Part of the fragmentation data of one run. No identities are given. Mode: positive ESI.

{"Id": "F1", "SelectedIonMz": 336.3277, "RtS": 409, "productMz": [98.1043, 109.0996, 125.0979, 137.1376, 165.1594, 179.1826, 221.2294, 244.1133, 276.2707, 279.1793, 300.2546, 301.3007, 317.2697, 319.2953, 320.3131, 334.2731, 336.3327], "y": [179, 224, 217, 193, 210, 123, 175, 112, 63, 242, 130, 137, 77, 999, 137, 154, 550]}

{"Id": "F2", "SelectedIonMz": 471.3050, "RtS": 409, "productMz": [89.0587, 134.0874, 177.1150, 195.1183, 236.1177, 237.1546, 391.3433, 392.3519, 393.3474, 469.3257], "y": [51, 82, 44, 210, 43, 46, 999, 228, 65, 50]}

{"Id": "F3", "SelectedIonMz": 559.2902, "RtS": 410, "productMz": [85.0980, 89.0568, 107.0849, 117.0893, 133.0849, 154.1343, 161.1318, 175.0911, 177.1146, 178.1152, 187.0264, 205.1010, 219.1194, 221.1144, 221.1405, 239.2402, 265.2605, 283.2647, 284.1827, 284.2677, 299.2620, 329.3049, 337.2362, 385.3171, 439.3493, 479.3962, 525.3235, 559.2907], "y": [41, 59, 92, 45, 244, 44, 42, 53, 97, 45, 43, 49, 43, 57, 50, 44, 45, 615, 41, 47, 41, 54, 48, 54, 64, 42, 52, 999]}

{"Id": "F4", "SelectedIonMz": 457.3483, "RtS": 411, "productMz": [104.0466, 105.0731, 107.0845, 163.1427, 164.1228, 175.1296, 178.1250, 182.1508, 213.1674, 227.1334, 233.1516, 237.1706, 280.1613, 289.2545, 301.2294, 311.2967, 367.3519, 399.3353, 405.3370, 412.3381, 415.2692, 418.3099, 437.3589, 438.3341, 438.3545, 455.3146, 455.3547, 457.3504], "y": [84, 83, 68, 48, 51, 71, 45, 41, 76, 57, 65, 53, 56, 55, 49, 44, 70, 49, 54, 57, 47, 48, 46, 53, 71, 46, 49, 999]}

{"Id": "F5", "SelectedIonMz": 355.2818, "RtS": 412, "productMz": [89.0425, 109.1076, 119.0761, 130.0742, 135.0849, 151.1330, 153.1262, 159.1214, 179.1437, 179.1732, 183.1468, 189.1061, 197.1871, 215.1731, 245.2291, 246.2336, 263.2368, 281.2454, 295.2527, 304.1281, 311.2672, 331.2983, 332.2934, 334.3015, 337.2610, 349.3131, 350.3087, 355.2804], "y": [66, 55, 63, 49, 38, 48, 44, 79, 38, 65, 50, 57, 55, 49, 50, 106, 189, 48, 40, 69, 38, 316, 122, 38, 48, 48, 42, 999]}

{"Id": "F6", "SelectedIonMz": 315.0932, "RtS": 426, "productMz": [95.0856, 105.0704, 109.1035, 207.0357, 208.0295, 219.2110, 225.0414, 226.0407, 227.0338, 248.9856, 249.9915, 266.9990, 268.9962, 281.0517, 283.0362, 284.0315, 285.0264, 285.2537, 295.1064, 299.0614, 300.0610, 301.0609, 302.0558, 303.0606, 313.2743, 315.0927], "y": [42, 52, 53, 80, 56, 42, 136, 98, 73, 85, 55, 245, 104, 72, 196, 243, 149, 47, 43, 999, 765, 268, 121, 47, 479, 43]}

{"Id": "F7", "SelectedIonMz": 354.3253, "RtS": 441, "productMz": [85.1024, 95.0162, 99.0610, 102.0418, 111.1181, 117.0738, 131.0842, 178.1306, 185.0150, 198.1340, 212.2038, 212.2419, 224.8243, 235.2496, 258.2319, 285.2584, 314.2972, 331.0352, 331.2997, 331.7741, 332.3054, 333.3172, 336.3470], "y": [120, 179, 109, 63, 116, 99, 260, 48, 79, 70, 92, 53, 67, 43, 94, 46, 89, 79, 999, 67, 160, 72, 73]}

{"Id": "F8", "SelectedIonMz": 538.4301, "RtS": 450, "productMz": [133.0877, 283.1796, 283.2631, 284.2632, 312.2947, 327.2002, 521.4105, 522.4042, 538.4278], "y": [81, 55, 999, 217, 47, 96, 172, 145, 147]}

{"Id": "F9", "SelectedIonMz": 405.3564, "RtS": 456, "productMz": [89.0587, 97.0950, 109.0673, 133.0832, 135.1071, 152.0954, 177.1123, 195.1223, 196.1186, 251.0477, 283.2663, 291.2343, 303.2911, 315.3033, 320.1169, 403.1727, 403.2538, 405.3531], "y": [133, 86, 44, 353, 82, 58, 259, 999, 97, 103, 140, 73, 83, 61, 49, 79, 140, 772]}

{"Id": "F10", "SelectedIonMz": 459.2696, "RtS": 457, "productMz": [98.9736, 101.0554, 109.1012, 143.0701, 173.0941, 177.1628, 185.1159, 189.0298, 203.1252, 215.1683, 237.1831, 269.2295, 303.1833, 313.2855, 333.1303, 359.3165, 399.2994, 423.3174, 423.4028, 425.3858, 441.3669, 442.3819, 456.2857, 456.3342, 457.2874, 457.3492, 457.3887, 459.2697], "y": [34, 41, 47, 34, 32, 38, 68, 34, 34, 38, 33, 48, 27, 41, 40, 56, 30, 43, 32, 34, 86, 36, 50, 30, 291, 47, 34, 999]}

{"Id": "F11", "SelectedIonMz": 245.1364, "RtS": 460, "productMz": [137.0962, 165.1660, 199.0816, 215.1493, 226.1847, 228.1614, 229.0928], "y": [999, 681, 636, 590, 692, 329, 454]}

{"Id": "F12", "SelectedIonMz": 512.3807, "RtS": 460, "productMz": [97.1005, 121.0989, 149.1337, 161.1352, 174.1405, 177.1617, 187.1477, 189.1629, 191.1811, 197.1129, 201.1714, 203.1753, 209.1592, 231.1298, 231.2163, 243.2187, 247.1607, 253.1995, 260.1791, 271.2172, 291.3008, 311.2903, 312.3006, 391.3342, 451.3469, 456.3058, 495.3684, 510.3446], "y": [126, 142, 201, 140, 126, 112, 999, 207, 114, 160, 272, 183, 164, 327, 130, 102, 167, 236, 104, 108, 108, 158, 150, 183, 471, 134, 110, 134]}

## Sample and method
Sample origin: Homo sapiens
Mass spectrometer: maXis
Preparation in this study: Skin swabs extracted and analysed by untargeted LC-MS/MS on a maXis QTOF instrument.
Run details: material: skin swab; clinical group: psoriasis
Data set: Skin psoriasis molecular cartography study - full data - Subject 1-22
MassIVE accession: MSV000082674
